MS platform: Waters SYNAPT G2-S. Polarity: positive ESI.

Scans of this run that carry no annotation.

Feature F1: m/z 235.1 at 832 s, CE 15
1. 75.0 (27)
2. 87.9 (83)
3. 123.0 (100)
4. 138.9 (85)
5. 139.0 (37)
6. 157.0 (56)
7. 165.0 (67)
8. 177.0 (28)
9. 194.0 (41)
10. 195.0 (26)

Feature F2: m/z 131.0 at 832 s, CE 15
1. 82.3 (29)
2. 87.5 (24)
3. 101.5 (59)
4. 113.0 (28)
5. 117.0 (28)
6. 117.9 (100)

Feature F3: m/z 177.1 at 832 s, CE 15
1. 63.0 (48)
2. 79.0 (96)
3. 87.0 (44)
4. 103.0 (61)
5. 105.0 (37)
6. 111.0 (42)
7. 117.0 (40)
8. 129.0 (38)
9. 135.0 (93)
10. 159.0 (100)

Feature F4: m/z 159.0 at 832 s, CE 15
1. 79.0 (52)
2. 87.0 (23)
3. 91.5 (20)
4. 101.0 (21)
5. 103.0 (98)
6. 115.0 (20)
7. 117.0 (100)
8. 131.0 (44)
9. 141.0 (44)
10. 152.3 (43)

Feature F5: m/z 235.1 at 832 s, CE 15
1. 79.0 (17)
2. 113.0 (13)
3. 115.0 (30)
4. 117.0 (18)
5. 138.9 (100)
6. 139.9 (23)
7. 140.9 (16)
8. 142.0 (33)
9. 165.0 (19)
10. 195.0 (15)

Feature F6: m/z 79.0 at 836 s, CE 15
1. 50.4 (49)
2. 52.1 (38)
3. 58.9 (61)
4. 61.9 (35)
5. 63.1 (44)
6. 64.1 (42)
7. 65.4 (100)
8. 66.2 (50)
9. 69.9 (44)
10. 71.0 (83)

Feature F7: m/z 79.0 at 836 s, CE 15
1. 61.8 (100)

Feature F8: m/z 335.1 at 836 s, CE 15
1. 55.4 (40)
2. 81.1 (46)
3. 138.9 (100)
4. 139.9 (29)
5. 141.0 (33)
6. 165.0 (40)
7. 219.0 (62)
8. 261.1 (55)
9. 310.4 (36)
10. 311.6 (28)

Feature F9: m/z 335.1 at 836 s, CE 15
1. 123.0 (18)
2. 138.9 (100)
3. 157.0 (44)
4. 159.0 (14)
5. 163.0 (15)
6. 195.0 (20)
7. 219.0 (37)
8. 220.0 (22)
9. 220.9 (30)
10. 261.1 (22)

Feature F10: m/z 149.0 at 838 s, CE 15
1. 52.4 (53)
2. 79.0 (53)
3. 87.7 (100)
4. 94.1 (84)
5. 102.7 (73)
6. 145.7 (62)
7. 145.8 (87)
8. 146.0 (49)

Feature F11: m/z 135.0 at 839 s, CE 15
1. 55.9 (57)
2. 58.9 (100)
3. 60.0 (71)
4. 71.9 (56)
5. 83.9 (71)
6. 87.5 (71)
7. 96.7 (69)
8. 104.6 (64)
9. 117.4 (56)
10. 127.5 (60)

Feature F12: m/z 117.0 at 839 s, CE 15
1. 53.6 (75)
2. 89.0 (100)
3. 100.9 (47)

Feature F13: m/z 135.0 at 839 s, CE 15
1. 79.0 (49)
2. 105.0 (37)
3. 117.0 (37)
4. 124.4 (100)
5. 133.0 (39)
6. 135.0 (54)

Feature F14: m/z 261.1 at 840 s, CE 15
1. 92.4 (61)
2. 123.7 (40)
3. 129.7 (47)
4. 143.5 (30)
5. 152.2 (30)
6. 164.6 (29)
7. 210.7 (34)
8. 213.7 (32)
9. 230.1 (41)
10. 254.2 (100)

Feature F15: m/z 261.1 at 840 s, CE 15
1. 100.7 (51)
2. 114.6 (41)
3. 137.1 (35)
4. 139.0 (100)
5. 141.0 (36)
6. 149.0 (51)
7. 193.9 (48)
8. 205.6 (39)
9. 221.2 (78)
10. 231.1 (36)

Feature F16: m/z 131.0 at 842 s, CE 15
1. 74.7 (99)
2. 75.1 (53)
3. 87.0 (82)
4. 91.2 (90)
5. 113.0 (100)

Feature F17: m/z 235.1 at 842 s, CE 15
1. 91.0 (19)
2. 120.9 (12)
3. 138.9 (100)
4. 143.3 (19)
5. 149.0 (8)
6. 157.0 (40)
7. 159.0 (7)
8. 166.9 (13)
9. 182.6 (9)
10. 212.9 (14)

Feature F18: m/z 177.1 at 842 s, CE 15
1. 79.0 (44)
2. 97.0 (30)
3. 103.0 (50)
4. 105.0 (100)
5. 105.1 (31)
6. 113.0 (35)
7. 115.0 (35)
8. 117.0 (70)
9. 129.0 (62)
10. 159.0 (96)

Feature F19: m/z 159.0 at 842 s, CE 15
1. 81.6 (29)
2. 87.0 (27)
3. 89.0 (15)
4. 99.0 (17)
5. 104.0 (21)
6. 113.0 (16)
7. 117.0 (17)
8. 129.0 (100)
9. 134.5 (17)
10. 147.0 (39)

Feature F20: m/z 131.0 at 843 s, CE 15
1. 79.0 (64)
2. 85.7 (96)
3. 105.0 (100)
4. 112.4 (37)

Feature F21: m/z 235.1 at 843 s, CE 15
1. 103.0 (75)
2. 139.0 (100)
3. 157.0 (31)
4. 159.0 (35)
5. 165.0 (50)
6. 176.1 (46)
7. 177.0 (32)
8. 177.1 (49)
9. 195.0 (39)
10. 220.0 (32)

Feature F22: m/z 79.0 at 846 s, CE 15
1. 53.9 (61)
2. 56.5 (85)
3. 61.0 (65)
4. 66.8 (100)
5. 69.8 (65)
6. 77.1 (48)

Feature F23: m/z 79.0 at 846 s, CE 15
1. 66.1 (100)

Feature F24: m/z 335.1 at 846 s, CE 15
1. 52.1 (19)
2. 123.0 (28)
3. 139.0 (76)
4. 140.9 (24)
5. 163.0 (36)
6. 165.0 (62)
7. 191.0 (34)
8. 219.0 (100)
9. 261.1 (54)
10. 298.4 (23)

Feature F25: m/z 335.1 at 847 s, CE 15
1. 123.0 (26)
2. 138.9 (100)
3. 157.0 (22)
4. 159.0 (23)
5. 191.0 (29)
6. 195.0 (15)
7. 201.0 (23)
8. 219.0 (31)
9. 261.1 (28)
10. 332.0 (14)

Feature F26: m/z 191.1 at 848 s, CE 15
1. 55.1 (60)
2. 70.1 (62)
3. 74.6 (100)
4. 79.5 (66)
5. 93.0 (55)
6. 129.0 (79)
7. 132.0 (69)
8. 138.9 (78)
9. 156.3 (56)
10. 159.0 (65)

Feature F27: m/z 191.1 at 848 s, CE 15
1. 70.1 (32)
2. 77.0 (53)
3. 85.0 (56)
4. 103.0 (35)
5. 117.0 (33)
6. 121.8 (34)
7. 122.1 (34)
8. 129.0 (40)
9. 159.0 (100)
10. 160.0 (32)

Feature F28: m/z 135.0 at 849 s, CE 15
1. 58.7 (33)
2. 62.6 (52)
3. 69.1 (45)
4. 73.1 (31)
5. 74.5 (100)
6. 75.2 (45)
7. 96.4 (44)
8. 112.2 (56)
9. 121.2 (40)
10. 128.5 (53)

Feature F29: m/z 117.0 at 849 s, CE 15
1. 64.8 (100)

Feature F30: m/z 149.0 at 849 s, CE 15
1. 61.0 (42)
2. 99.3 (38)
3. 106.5 (44)
4. 112.1 (23)
5. 129.2 (100)
6. 135.0 (12)
7. 135.0 (70)
